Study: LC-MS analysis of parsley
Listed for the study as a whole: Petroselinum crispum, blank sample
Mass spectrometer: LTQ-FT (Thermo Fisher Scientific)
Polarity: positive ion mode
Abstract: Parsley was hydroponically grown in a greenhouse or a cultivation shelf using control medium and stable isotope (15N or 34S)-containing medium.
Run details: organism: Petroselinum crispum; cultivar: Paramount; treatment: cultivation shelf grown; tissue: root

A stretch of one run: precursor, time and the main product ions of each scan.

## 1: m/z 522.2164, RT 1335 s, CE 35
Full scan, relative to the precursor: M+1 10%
    182.0691;1000
    352.2242;204
    164.9982;124
    363.1778;51
    486.1519;32
    324.8084;32
    322.1562;25
    343.2742;21

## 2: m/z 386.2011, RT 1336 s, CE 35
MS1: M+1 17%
    294.9139;1000
    259.0498;425
    365.9966;348
    114.8385;217
    342.0646;200
    368.2863;190
    132.9902;189
    241.0887;147
    340.0832;135
    273.2615;120
    295.9145;108
    178.1759;105
    345.0885;99
    223.2490;86
    171.0132;76
    209.1230;70
    344.2584;69
    340.8018;68

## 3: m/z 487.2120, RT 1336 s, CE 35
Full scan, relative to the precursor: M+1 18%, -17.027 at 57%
    147.0892;1000
    468.7225;184
    397.2689;177
    371.1288;144
    354.7390;138
    421.3216;127
    358.3521;121
    367.6864;87
    396.6539;79
    309.1734;62
    394.9753;45
    259.0592;43
    363.0485;39
    279.3080;37
    233.1430;32
    199.0944;29
    339.2640;25
    370.2278;23

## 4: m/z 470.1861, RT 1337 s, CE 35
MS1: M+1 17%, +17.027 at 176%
    452.1209;1000
    451.0372;740
    424.3267;721
    338.1117;595
    342.1964;450
    290.1987;427
    262.2864;377
    261.2437;375
    295.1367;303
    452.7235;283
    252.1583;283
    365.2311;280
    337.1945;266
    441.9852;261
    251.2259;250
    378.3224;222
    308.2797;203
    449.8634;194

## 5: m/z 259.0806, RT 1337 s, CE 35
    129.9916;1000
    129.1651;404
    241.1068;371
    240.1619;288
    217.8741;200
    114.8888;89
    213.0944;66
    235.8302;64
    229.1438;52
    169.0515;49
    231.1646;47
    211.0767;47
    142.9993;44
    199.9725;43
    145.9403;41
    96.9867;40
    184.8454;39
    214.9957;38

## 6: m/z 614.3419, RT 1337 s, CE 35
    538.5604;1000
    530.2280;577
    576.9061;479
    405.2172;410
    578.6055;331
    521.9213;269
    583.2427;265
    484.4017;235
    485.4023;233
    507.9755;214
    596.0859;144
    597.4001;114
    567.9409;86
    184.8194;77

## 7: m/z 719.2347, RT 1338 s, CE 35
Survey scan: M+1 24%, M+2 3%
    585.0602;1000
    481.6898;859
    587.3741;584
    569.2518;536
    378.9340;340

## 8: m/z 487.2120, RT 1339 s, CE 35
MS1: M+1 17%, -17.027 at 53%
    147.0247;1000
    452.5324;218
    145.8738;204
    425.8128;188
    397.4884;122
    396.8787;112
    421.8141;111
    370.1213;89
    441.2293;76
    395.1743;65
    469.3739;63
    233.2824;59
    446.2651;58
    451.4975;57
    351.2994;43
    259.1986;41
    277.0954;41
    339.2256;38

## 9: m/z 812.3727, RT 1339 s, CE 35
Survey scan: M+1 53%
    679.0051;1000
    649.8057;644

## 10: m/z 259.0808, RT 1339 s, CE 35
    130.0409;1000
    217.9380;335
    241.1457;289
    146.0527;100
    213.0759;87
    216.0623;59
    171.1457;55
    114.9296;53
    231.1171;50
    144.9639;48
    228.9736;45
    175.0085;45
    222.9609;45
    169.0355;42
    211.1717;41
    235.8192;41
    202.9596;41
    242.1871;40

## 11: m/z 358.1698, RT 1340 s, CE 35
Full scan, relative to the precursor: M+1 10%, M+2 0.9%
    294.1207;1000
    342.9922;643
    324.8813;605
    271.1603;472
    296.9799;434
    341.9850;378
    294.7783;372
    295.9746;345
    324.1465;152
    259.9850;137
    337.1058;136
    256.1105;123
    316.2109;121
    258.8917;112
    132.9360;100
    341.0280;98
    288.9626;97
    250.1141;85

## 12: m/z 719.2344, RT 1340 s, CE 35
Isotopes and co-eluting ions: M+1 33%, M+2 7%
    557.4901;1000
    497.8415;748
    482.9709;563
    583.5225;435
    395.2724;382
    539.4399;271
    618.1859;205

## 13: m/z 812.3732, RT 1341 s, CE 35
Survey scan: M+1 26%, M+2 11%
    680.7397;1000

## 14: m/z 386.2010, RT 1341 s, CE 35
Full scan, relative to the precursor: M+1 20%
    345.9358;1000
    341.2050;320
    295.2305;176
    369.0633;141
    119.0370;126
    296.2697;114
    367.2255;109
    299.0329;99
    282.7399;98
    325.1370;90
    115.0753;89
    358.6887;82
    321.6837;75
    330.8731;56
    225.1433;43
    365.0534;39
    327.8457;39
    278.8029;39

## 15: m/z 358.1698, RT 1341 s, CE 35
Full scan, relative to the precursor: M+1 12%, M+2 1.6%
    294.0844;1000
    341.8786;583
    325.0812;535
    342.9674;505
    271.2069;434
    295.9710;432
    296.9730;418
    294.7789;331
    337.2052;187
    258.9950;140
    259.9824;121
    260.9022;112
    289.0895;110
    315.3841;93
    316.2037;90
    256.1865;88
    115.0410;76
    228.0823;75

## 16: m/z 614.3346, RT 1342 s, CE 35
    444.1924;1000
    549.8960;765
    485.4774;616
    484.3448;396
    355.4081;381
    596.2190;376
    567.3906;292
    522.7722;203
    568.6430;179
    510.1240;170
    568.0211;164
    414.0729;157
    406.3647;125
    536.7427;112
    464.3032;98
    481.8639;81

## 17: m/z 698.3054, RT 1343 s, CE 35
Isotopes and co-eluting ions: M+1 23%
    607.4984;1000
    608.1949;772
    293.1078;245
    358.3343;220

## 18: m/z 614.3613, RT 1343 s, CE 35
    550.0289;1000
    485.3510;923
    548.2158;869
    595.9465;671
    355.0454;255
    395.2258;188
    356.3260;148
    499.4603;131
    397.2300;128
    531.0272;107
    474.9748;107
    191.1741;106
    597.5234;97
    405.2924;80
    507.5605;65
    568.1751;63

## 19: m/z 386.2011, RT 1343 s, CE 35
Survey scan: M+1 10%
    345.9056;1000
    368.9635;623
    363.8362;414
    341.2196;399
    258.9988;257
    377.7138;255
    313.2458;236
    280.1517;193
    295.0547;123
    367.0708;119
    278.0594;116
    324.3470;112
    320.8199;99
    295.8919;97
    269.9982;80
    328.0507;75
    260.0013;68
    357.1028;66

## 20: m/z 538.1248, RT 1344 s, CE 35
    334.0637;1000
    409.1031;786
    367.9496;208
    520.2386;128
    395.0861;124
    471.9396;97
    306.0470;88
    231.0501;62
    317.0922;44
    527.1982;20

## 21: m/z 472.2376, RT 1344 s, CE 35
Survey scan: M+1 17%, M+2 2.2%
    295.0016;1000
    311.9916;873
    258.9243;743
    294.0746;609
    133.9918;606
    266.2512;539
    456.4488;520
    360.2125;485
    396.9947;459
    293.1335;410
    386.1505;365
    428.4101;348
    455.2862;329
    374.7531;267
    393.1912;262
    325.1212;204
    438.6844;195
    295.6912;190

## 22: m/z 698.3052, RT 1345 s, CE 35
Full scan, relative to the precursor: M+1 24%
    566.0494;1000
    654.4392;632
    474.4597;414

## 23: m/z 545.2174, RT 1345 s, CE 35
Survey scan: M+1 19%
    365.1115;1000
    527.2200;403
    336.8536;366
    358.4129;353
    220.0872;217
    413.1667;202
    497.9943;172
    413.7891;158
    363.1575;157
    437.2834;112
    395.9462;109
    277.3136;108
    318.2940;85
    387.3126;68
    383.2819;61
    296.7031;57
    295.1397;50
    271.2276;49

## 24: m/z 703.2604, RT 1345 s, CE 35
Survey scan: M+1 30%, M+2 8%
    364.2308;1000
    363.1657;999
    686.1238;480
    567.4503;290

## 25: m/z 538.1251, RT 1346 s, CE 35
    334.1130;1000
    409.1135;754
    368.0678;201
    395.1578;148
    306.0776;130
    520.2656;89
    231.1339;83
    317.1409;56
    472.0507;40
    434.1455;35
    527.3925;24
    406.0445;23
    365.2776;21

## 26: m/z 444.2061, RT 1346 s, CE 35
    398.2118;1000
    426.1737;823
    408.2761;305
    426.9638;236
    365.1018;207
    313.2298;196
    339.9744;181
    199.9069;172
    369.2498;169
    311.3320;155
    403.3366;155
    384.2434;145
    370.8706;139
    354.0168;117
    302.7179;96
    368.0690;92
    380.8932;90
    163.1355;86

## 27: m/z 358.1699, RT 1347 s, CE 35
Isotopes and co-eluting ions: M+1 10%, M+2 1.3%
    294.9692;1000
    340.8971;404
    258.7461;393
    294.2518;156
    208.8835;129
    340.2664;109
    114.9565;69
    257.7357;44
    150.0702;30
    178.8383;30
    226.0929;23
    162.9527;23

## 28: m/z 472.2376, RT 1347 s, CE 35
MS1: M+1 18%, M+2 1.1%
    264.1006;1000
    295.0901;228
    258.8632;162
    339.8312;145
    426.1129;97
    174.0851;58
    454.2577;58
    257.9655;43
    276.7479;28
    368.1623;26
    395.2146;20

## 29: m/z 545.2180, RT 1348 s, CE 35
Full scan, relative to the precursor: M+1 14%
    412.8668;1000
    527.3135;990
    360.3014;811
    377.0404;757
    509.0479;681
    357.8145;575
    365.0890;480
    454.7382;468
    375.2015;464
    383.1393;380
    337.1443;343
    447.1304;322
    397.0330;303
    361.3403;279
    414.1080;260
    260.2307;255
    407.8938;201
    277.0910;161

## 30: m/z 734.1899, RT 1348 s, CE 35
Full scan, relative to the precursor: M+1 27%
    394.0135;1000
    526.0330;379
    243.9630;220
    317.9868;199
    364.1688;193
    490.2083;140
    380.2833;80
    599.6127;79
    376.3654;77
    436.0444;63
    496.0914;61
    258.2646;53
    395.1116;50
    276.1281;30
    502.0104;25
    276.9497;24
    602.3024;21

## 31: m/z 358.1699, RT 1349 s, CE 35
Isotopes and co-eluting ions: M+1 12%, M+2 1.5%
    294.9683;1000
    340.7155;510
    258.7889;363
    294.1854;183
    208.8982;147
    114.9906;83
    257.9437;65
    178.9231;37
    226.0934;36
    240.9979;28
    276.8086;26
    162.9476;26
    150.0757;24

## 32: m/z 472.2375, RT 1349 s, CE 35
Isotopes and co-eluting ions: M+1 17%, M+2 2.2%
    264.1920;1000
    294.9135;383
    174.0961;133
    259.0434;119
    339.8845;110
    368.0866;102
    339.2767;58
    208.7766;58
    426.3086;48
    367.3011;38
    240.9619;36
    454.2701;35
    425.3656;33
    323.1302;26
    340.7630;25
    276.7844;23

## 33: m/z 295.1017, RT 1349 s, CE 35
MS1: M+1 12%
    258.9823;1000
    114.9785;787
    277.0726;722
    241.0730;438
    133.0169;426
    144.9605;374
    96.9345;351
    249.1257;170
    271.1662;130
    126.9401;126
    175.0771;116
    205.0511;87
    161.0462;72
    169.0966;71
    223.0297;67
    189.9967;59
    254.7431;57
    250.1901;43

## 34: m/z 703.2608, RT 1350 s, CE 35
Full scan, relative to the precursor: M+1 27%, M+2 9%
    364.2925;1000
    363.3258;587
    524.2817;271
    460.1022;154
    572.1395;122
    359.8782;77
    658.2026;68

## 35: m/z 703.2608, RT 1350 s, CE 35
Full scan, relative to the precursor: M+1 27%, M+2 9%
    497.2230;1000
    364.8387;596
    451.0026;162
    319.0076;156
    346.3192;156
    526.8499;147
    363.1536;109
    253.1550;91
    572.9547;80
    449.3312;77
    346.9997;70
    479.3032;70
    423.1467;68
    395.1983;62
    659.1472;58
    330.9562;55
    687.2213;54
    270.7746;46

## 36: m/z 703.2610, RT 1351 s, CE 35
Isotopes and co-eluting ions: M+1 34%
    363.3440;1000
    362.2355;443
    531.2656;389
    570.2641;153
    344.0331;146
    412.1791;135
    694.2151;130
    685.0089;129
    541.4655;110

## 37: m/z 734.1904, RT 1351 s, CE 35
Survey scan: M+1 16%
    526.0652;1000
    394.0988;943
    364.1868;257
    496.0848;226
    276.0463;181
    606.0402;146
    318.2819;113
    489.7493;108
    480.0634;84
    312.0374;72
    690.0051;65
    411.2835;59
    406.2045;41
    304.0381;41
    716.7059;35
    463.8139;30
    257.9431;26
    602.5016;22

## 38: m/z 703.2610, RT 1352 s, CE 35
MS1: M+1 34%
    497.0717;1000
    365.1854;956
    454.3539;185
    687.0027;163
    319.0581;127
    289.2786;126
    659.1066;102
    253.0757;100
    440.9058;84
    407.3608;80
    415.2070;77
    643.2268;73
    413.0358;67
    559.1716;67
    247.1703;62
    531.8685;57
    478.9194;55
    433.3791;47

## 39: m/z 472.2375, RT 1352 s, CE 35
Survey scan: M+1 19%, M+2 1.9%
    311.9437;1000
    266.1765;891
    259.9640;639
    325.0244;589
    445.2455;502
    428.1426;465
    368.9517;365
    178.8702;300
    289.1648;269
    294.3411;258
    295.8205;221
    134.1484;214
    258.8496;212
    311.1345;212
    340.6888;209
    456.3458;206
    328.2971;198
    174.1057;196

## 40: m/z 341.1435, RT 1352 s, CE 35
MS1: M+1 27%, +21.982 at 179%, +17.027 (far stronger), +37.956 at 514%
    300.0108;1000
    317.7395;201
    322.8691;38
    324.7465;36

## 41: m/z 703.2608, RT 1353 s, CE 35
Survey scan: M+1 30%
    361.8825;1000
    540.2698;908
    532.3569;717
    568.8375;518
    502.8961;425
    395.2988;359
    363.0732;220

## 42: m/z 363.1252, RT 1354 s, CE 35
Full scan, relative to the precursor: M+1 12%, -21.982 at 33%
    231.1126;1000
    273.1974;821
    333.1249;575
    275.2124;458
    344.1968;430
    317.1383;338
    315.0565;196
    327.3674;180
    261.0438;171
    345.3193;148
    271.2334;144
    200.9353;135
    299.0674;132
    229.0657;124
    132.0367;122
    189.1881;120
    274.0633;106
    197.2277;94

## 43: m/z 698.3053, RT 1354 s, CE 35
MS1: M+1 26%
    530.1909;1000
    360.2575;257
    271.1549;45
    538.3547;31

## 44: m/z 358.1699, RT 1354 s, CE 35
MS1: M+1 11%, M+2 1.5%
    294.0836;1000
    324.7744;730
    342.9200;546
    297.0165;489
    271.2613;433
    295.9437;372
    294.8210;326
    342.0042;304
    258.8530;137
    256.2715;135
    259.8797;129
    315.1997;126
    341.2332;119
    316.1492;111
    337.0961;95
    260.8816;83
    209.9261;77
    276.9762;63

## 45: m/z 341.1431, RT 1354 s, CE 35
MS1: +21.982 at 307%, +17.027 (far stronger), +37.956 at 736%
    299.9325;1000
    317.8388;112
    323.0500;41
    295.2044;25
    275.0857;24

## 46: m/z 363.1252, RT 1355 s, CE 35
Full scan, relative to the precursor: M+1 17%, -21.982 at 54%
    231.1791;1000
    345.0482;877
    333.2139;693
    317.0406;469
    275.2064;452
    344.1693;342
    273.1660;318
    229.2574;291
    327.1667;260
    296.1245;245
    315.1797;244
    214.8925;187
    353.2304;138
    301.3593;132
    248.9432;126
    335.1731;123
    261.1976;110
    188.9447;102

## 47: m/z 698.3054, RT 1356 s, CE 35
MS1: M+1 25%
    530.1895;1000
    360.2683;174
    294.2962;60
    682.7647;48
    431.3287;32

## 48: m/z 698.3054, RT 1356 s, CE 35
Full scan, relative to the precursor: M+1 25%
    530.2379;1000
    360.1725;365
    582.1058;53
    360.7797;38
    681.3766;37
    552.8984;33
    509.7823;22
    664.3373;21

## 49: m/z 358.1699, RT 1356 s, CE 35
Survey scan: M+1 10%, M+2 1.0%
    294.2543;1000
    343.0425;427
    296.1769;375
    325.0932;308
    296.9790;306
    271.1683;299
    342.1816;275
    341.4055;224
    337.0309;219
    258.9485;141
    260.7617;132
    256.0740;117
    316.1998;91
    272.1433;82
    228.1732;81
    288.8920;80
    114.9701;79
    259.7684;74

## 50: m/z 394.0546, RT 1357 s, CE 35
    364.1080;1000
    348.0700;39
    318.1200;39
    329.9592;24

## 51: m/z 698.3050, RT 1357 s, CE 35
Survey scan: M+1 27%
    530.1437;1000
    360.2861;645
    495.9953;69
    681.7145;53
    391.4439;41
    537.8699;25

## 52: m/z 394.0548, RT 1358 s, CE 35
    364.0815;1000
    347.9818;36
    318.0927;33
    330.1259;25

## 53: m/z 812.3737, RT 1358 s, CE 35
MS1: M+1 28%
    747.9893;1000

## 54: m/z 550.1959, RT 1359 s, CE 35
    363.2006;1000
    445.7264;151
    374.1498;115
    508.9202;107
    379.3729;102
    418.0861;90
    520.0936;76
    376.2692;69
    451.3398;59
    532.3244;52
    364.3442;52
    504.8587;50
    504.0480;46
    308.0731;44
    176.1480;44
    456.3591;35
    448.8516;33
    506.3642;30

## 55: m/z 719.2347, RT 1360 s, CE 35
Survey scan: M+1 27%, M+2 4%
    674.0690;1000
    580.6028;873
    558.0936;382
    396.1218;347
    318.8751;325
    512.1635;212

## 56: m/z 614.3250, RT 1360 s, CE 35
    356.2362;1000
    485.2631;926
    355.3766;438
    482.4118;357
    509.4457;326
    521.9193;315
    438.2544;233
    567.7643;215
    346.1811;198
    503.9479;198
    323.2143;177
    518.1182;167
    454.3400;165
    393.3082;159
    567.0466;158
    248.2557;121
    424.1085;111
    523.5303;106

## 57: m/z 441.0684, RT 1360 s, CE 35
    395.1236;1000
    359.9440;79
    312.1365;73
    421.9984;60
    400.2026;55
    418.0689;50
    423.2343;47
    280.1590;36
    322.2547;34
    381.9712;29
    421.2114;27
    379.0100;26
    431.8311;21
    290.3012;21

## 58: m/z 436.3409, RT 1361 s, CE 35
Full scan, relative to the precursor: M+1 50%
    391.1019;1000
    390.2312;356
    360.1554;89
    347.9751;52
    289.2511;46
    307.1783;42
    149.0005;42
    418.1798;38
    371.8842;32
    379.0080;31
    166.9962;27
    301.8162;20

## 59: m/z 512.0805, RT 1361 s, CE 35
    395.0975;1000
    379.1263;56
    495.2650;21

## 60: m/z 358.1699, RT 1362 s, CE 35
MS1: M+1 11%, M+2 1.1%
    296.0084;1000
    340.9296;662
    294.9364;598
    341.8442;438
    259.7198;406
    340.2611;226
    208.8701;135
    294.2937;118
    115.0237;76
    209.9846;56
    178.8407;38
    150.1032;23
    257.7689;22

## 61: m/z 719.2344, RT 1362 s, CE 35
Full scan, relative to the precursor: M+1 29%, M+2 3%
    395.7988;1000
    557.1497;775
    614.0427;463
    683.2944;456

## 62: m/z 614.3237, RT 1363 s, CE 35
    485.3177;1000
    356.3660;324
    568.1752;276
    484.2514;252
    523.3083;179
    411.4269;145
    551.3083;140
    355.3318;111
    395.1403;104
    452.3066;99
    570.2040;91
    596.3774;76
    549.6051;65
    383.3638;52
    483.3048;52
    274.0942;36

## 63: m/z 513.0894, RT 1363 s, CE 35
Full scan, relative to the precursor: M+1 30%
    395.0859;1000
    379.1703;70
    495.2040;24

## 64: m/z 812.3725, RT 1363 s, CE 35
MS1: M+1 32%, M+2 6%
    647.8994;1000
    621.1387;502
    519.2902;207

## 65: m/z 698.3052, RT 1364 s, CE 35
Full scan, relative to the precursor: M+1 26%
    279.0026;1000
    568.1151;827
    522.1804;802
    578.3598;719
    618.9767;266

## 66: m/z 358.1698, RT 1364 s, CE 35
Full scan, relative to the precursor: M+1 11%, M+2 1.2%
    295.9186;1000
    294.9591;707
    341.3874;302
    342.0251;286
    258.7473;187
    208.9230;133
    260.0912;128
    293.9050;85
    312.9945;83
    210.0540;63
    114.8766;52
    258.0248;40
    330.2928;40
    225.9957;34
    133.0779;33
    242.0841;23
    343.1683;23
    150.0673;23

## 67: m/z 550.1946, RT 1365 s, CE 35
    363.2662;1000
    363.8815;455
    404.3199;314
    418.2805;290
    506.3583;219
    532.5101;176
    454.1383;169
    433.1516;163
    502.0058;49

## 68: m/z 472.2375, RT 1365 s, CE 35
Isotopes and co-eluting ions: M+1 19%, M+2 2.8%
    264.0345;1000
    265.1923;604
    311.8449;535
    295.3161;506
    266.1779;338
    339.7065;295
    436.2563;229
    341.8523;199
    465.3157;195
    427.3658;191
    353.2672;175
    294.1458;163
    412.8970;149
    370.1924;145
    406.1733;132
    380.2931;121
    343.6647;119
    342.7250;113

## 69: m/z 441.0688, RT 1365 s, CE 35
    395.2414;1000
    423.0494;225
    422.1499;171
    337.2388;112
    335.1713;90
    368.7198;89
    403.9417;68
    374.2706;66
    417.4629;58
    175.1585;57
    423.6609;49
    376.1054;46
    365.2566;43
    381.0841;40
    412.8011;38
    351.1601;31
    241.1718;27
    166.0535;26

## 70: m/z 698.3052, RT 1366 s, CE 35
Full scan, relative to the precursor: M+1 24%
    600.3503;1000
    652.4374;578
    596.6872;510
    581.3835;463
    469.9346;340
    443.6549;227

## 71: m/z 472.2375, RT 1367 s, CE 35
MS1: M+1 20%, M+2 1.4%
    264.0972;1000
    265.2349;458
    294.8770;336
    339.6943;108
    454.4716;101
    340.8576;84
    295.8372;71
    254.0404;67
    259.9530;64
    369.1699;57
    354.0797;40
    425.1842;38
    426.8992;38
    174.1581;36
    240.8819;32
    397.2486;31
    145.0700;30
    409.2295;28

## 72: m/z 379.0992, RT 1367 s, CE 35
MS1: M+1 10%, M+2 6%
    247.1483;1000
    361.2101;566
    305.3074;458
    314.0878;85
    316.1002;77
    334.1909;74
    132.1147;69
    343.2049;49
    249.1682;48
    145.0410;45
    215.8784;44
    297.1608;39
    217.2294;36
    288.2108;35
    262.0835;33
    250.1070;32
    209.1126;29
    289.2415;28

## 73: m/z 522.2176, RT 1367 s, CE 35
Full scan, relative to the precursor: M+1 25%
    182.0645;1000
    165.0782;145
    352.2147;95
    313.9980;28
    219.9487;25

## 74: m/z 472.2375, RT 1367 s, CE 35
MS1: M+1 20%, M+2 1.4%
    265.2472;1000
    295.9844;388
    266.0456;371
    324.8783;305
    134.0509;290
    427.0822;275
    456.0334;224
    339.9029;213
    174.0555;194
    311.9858;182
    455.3332;174
    342.1995;169
    371.7398;146
    359.4106;142
    308.2555;138
    353.1639;134
    369.4211;110
    295.2505;98
